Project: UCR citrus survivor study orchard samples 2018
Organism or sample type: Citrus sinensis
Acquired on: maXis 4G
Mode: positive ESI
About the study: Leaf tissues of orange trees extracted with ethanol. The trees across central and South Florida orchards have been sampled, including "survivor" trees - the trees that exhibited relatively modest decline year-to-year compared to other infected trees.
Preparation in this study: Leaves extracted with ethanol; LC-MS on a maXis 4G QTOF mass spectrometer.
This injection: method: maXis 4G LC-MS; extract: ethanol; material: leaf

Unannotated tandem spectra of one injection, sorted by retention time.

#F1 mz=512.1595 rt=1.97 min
strong (>30%): 229.0860
medium (5-30%): 230.0892 281.0802 175.0380 391.1389 251.0681 392.1430 282.0826 259.0980
weak (<5%): 159.0438 187.0403 201.0519 208.0582 252.0696 299.0889 269.0775 509.1957 512.1663

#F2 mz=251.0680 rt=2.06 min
strong (>30%): 251.0690
medium (5-30%): 206.0858 203.1078 135.1153 205.0887 233.0847 173.0942 143.0814 158.0681 238.0910 86.0971 149.1009 114.0544 227.0594 145.0544 212.1062 169.1089 218.0590

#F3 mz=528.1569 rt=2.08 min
strong (>30%): 245.0819 222.0768
medium (5-30%): 528.1559 175.0377 203.0694 366.1009 246.0850 207.0556 227.0704 223.0745 187.0391 247.0993 229.0868 249.1106 176.0436 204.0734 85.0282 217.0870

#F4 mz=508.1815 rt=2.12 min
strong (>30%): 242.1172 508.1828 260.1286 207.0655
medium (5-30%): 188.0703 281.0797 243.1210 251.0691 212.0694 210.0922 175.0390 261.1349 121.0640 229.0857 506.2021 263.0927 430.1745 185.0978

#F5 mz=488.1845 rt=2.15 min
strong (>30%): 444.1961 367.1118 445.1987 259.0959
medium (5-30%): 488.1853 241.0841 368.1137 446.1873 243.1020 183.0679 229.0845 226.0617 443.1568 227.0675 159.0916 175.0366
weak (<5%): 207.1390 273.0579

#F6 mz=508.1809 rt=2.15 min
strong (>30%): 242.1172 508.1830 281.0789 207.0648 260.1290
medium (5-30%): 188.0698 251.0681 210.0894 175.0391 243.1193 212.0699 121.0630 263.0916 506.2000 147.0416 261.1335 282.0858 299.0884

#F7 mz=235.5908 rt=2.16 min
strong (>30%): 203.0709 185.0979 211.0749 230.0939 127.0319 186.1050 155.0861 183.0803
medium (5-30%): 175.0394 229.0895 227.0700 212.0769 126.0255 182.0700 187.0407 128.0615 187.0926 147.0450

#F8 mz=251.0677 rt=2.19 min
strong (>30%): 251.0666 155.0709
medium (5-30%): 249.1175 147.0390 115.0530 207.1037 220.0512 193.0513 151.0385 188.0746 205.0801 248.0589 234.0959 243.1459 119.0182 120.0791 238.0581 195.0931

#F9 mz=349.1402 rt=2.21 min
strong (>30%): 349.1425
medium (5-30%): 203.0700 175.0418 229.0869 185.0981 260.0952 200.1398 259.0987 228.0985 158.0848 156.0782 317.1232 127.0333 116.0713
weak (<5%): 257.1053 163.0401 330.1245 310.1183

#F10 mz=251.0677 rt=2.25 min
strong (>30%): 251.0674
medium (5-30%): 205.0515 195.0649 177.1225 227.0457 195.1061 214.1590 236.0838 161.0893 213.0359 81.0338 201.0114 147.0291 164.1085 233.0830 233.9894 205.0880 181.0867

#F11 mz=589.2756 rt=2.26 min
strong (>30%): 589.2755 587.1380
medium (5-30%): 437.0813 207.0635 455.0962 177.0541 349.1415 160.0749 147.0425 280.0959 183.0607 86.0967
weak (<5%): 587.2425 175.0381 456.0984 364.1597 229.0856 223.0977

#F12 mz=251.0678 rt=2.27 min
strong (>30%): 251.0700
medium (5-30%): 177.0517 117.0330 237.1221 130.0765 152.0357 161.0701 162.0753 113.0258 190.0400 122.0220 180.0667 135.1136 183.1558 187.0717 158.0576 226.9927 130.9498

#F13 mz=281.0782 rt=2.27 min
strong (>30%): 86.0978 181.0833 181.0159 279.1194 144.0657 81.0411 263.1520 217.0820 198.0865 260.0919 204.9871 234.0780 138.0061 204.1859 210.1169 242.0815 83.0490 187.1371

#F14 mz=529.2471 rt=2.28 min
strong (>30%): 222.0750 529.2454 485.2541 384.1292 184.0890 511.2374 194.0960 467.2449 203.0695
medium (5-30%): 320.1222 486.2607 221.0812 263.0919 290.1586 181.0876 385.1318 468.2505 127.0342

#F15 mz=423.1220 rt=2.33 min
strong (>30%): 203.0701 176.0705 423.1214
medium (5-30%): 245.0816 175.0382 179.0488 204.0729 187.0387
weak (<5%): 177.0727 162.0220 176.0425 167.0687 188.0408 246.0833 134.0590 215.0708 205.0765 229.0864

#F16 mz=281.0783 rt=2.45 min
strong (>30%): 281.0818
medium (5-30%): 121.0272 263.0952 159.1145 127.0389 219.0234 181.0891 258.0793 265.0767 191.0685 155.0393 144.0782 241.0703 99.0444 276.0260 141.0923 235.0453 158.9992

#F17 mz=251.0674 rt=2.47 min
strong (>30%): 251.0650
medium (5-30%): 220.0644 183.0783 195.0639 217.0494 121.0285 105.0710 149.0609 136.1117 235.1004 233.0742 221.0254 179.0128 152.9875 246.9888 132.0894 165.0794 191.1433

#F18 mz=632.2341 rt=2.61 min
strong (>30%): 264.1229 632.2355
medium (5-30%): 265.1270 205.0731 220.0960 219.0877
weak (<5%): 246.1124 204.0660 177.0774 266.1268 249.0999 207.0642 176.0710 221.0959 178.0845 190.0484 231.0877

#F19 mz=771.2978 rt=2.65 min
strong (>30%): 771.2969 224.1067 121.0637
medium (5-30%): 105.0336 530.1811 234.1134 225.1103 512.1788 122.0655 207.0650 138.0910 494.1647 180.1024 513.1832 145.0478 177.0518 107.0481 769.3212

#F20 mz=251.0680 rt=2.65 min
strong (>30%): 251.0693
medium (5-30%): 136.1130 229.0880 181.0865 148.0328 168.1067 180.1046 235.1295 220.1242 130.0218 195.1151 120.0772 76.0221 105.0316 209.1185 217.8928 121.0293 143.0879

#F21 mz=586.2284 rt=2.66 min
strong (>30%): 586.2297 380.1706 218.1163 207.0652
medium (5-30%): 381.1728 175.0387 147.0425 219.1209 327.1602 174.0923 200.1047 208.0689 336.1457 119.0507
weak (<5%): 159.0683 176.0408 261.0776 382.1833

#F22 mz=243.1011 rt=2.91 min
strong (>30%): 243.1021 189.0535 131.0480
medium (5-30%): 201.0540 159.0435 187.0415 173.0571 175.0381 128.0613 115.0524 145.0631 211.0789 229.0844 213.0530 212.0815 215.0712
weak (<5%): 227.0711 143.0480

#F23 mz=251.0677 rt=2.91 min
strong (>30%): 251.0655
medium (5-30%): 132.0458 173.0126 134.0598 195.0636 171.0792 211.0982 164.0643 221.0639 238.0475 160.0763 181.0114 163.1149 171.1184 176.0300 205.0872 128.0387 174.9930

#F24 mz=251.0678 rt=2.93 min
strong (>30%): 251.0698
medium (5-30%): 223.0214 195.0687 134.0565 167.0668 229.0695 159.8619 207.1015 132.0503 229.1115 129.0499 167.1122 106.0622 249.1074 99.0432 160.0715 207.0635 233.1544

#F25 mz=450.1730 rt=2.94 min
strong (>30%): 450.1745 288.1200
medium (5-30%): 113.0206 145.0642 272.1248 206.0810 171.0797 235.1120 289.1228 290.1388 209.0938 412.1905 254.1156 207.0660 121.0639 183.0795
weak (<5%): 237.1340 191.0562

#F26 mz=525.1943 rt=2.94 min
strong (>30%): 525.1971 274.0739
medium (5-30%): 275.0916 265.0838 523.2075 292.1093 134.0590 259.0958 289.0531 523.1331 522.1337 127.0393 216.0748 229.0480 207.0641 269.0848 281.0861 217.0829

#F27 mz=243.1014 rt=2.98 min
strong (>30%): 243.1003 189.0537 131.0502 120.0816
medium (5-30%): 201.0542 173.0601 187.0448 213.0518 161.0968 190.0595 103.0552 191.0297 175.0377 215.1017 155.0822 159.0443 177.0461 207.1004

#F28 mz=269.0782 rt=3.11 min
strong (>30%): 269.0794
weak (<5%): 163.1142 81.0315 245.0703 137.0835 253.0813 175.0678 105.0338 128.0723 197.1273 248.0632 111.0785 144.0792 249.1631 149.0585 173.0062 209.1297 230.0941

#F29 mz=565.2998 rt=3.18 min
strong (>30%): 256.1320 177.0514 207.0669 175.0385
medium (5-30%): 274.1462 161.1336 563.1823 167.0722 226.0865 243.0976 563.2564 427.2458 97.0297 222.0721 318.0951 260.1011 171.1148 403.2415

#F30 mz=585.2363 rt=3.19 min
strong (>30%): 274.0680 327.1609 445.2578 436.1288 463.2672 427.2523 349.1437 119.0836 207.0659 193.0494 259.0951 85.0286 127.0396 583.2519 345.2349 218.0801 409.2350
medium (5-30%): 506.2775
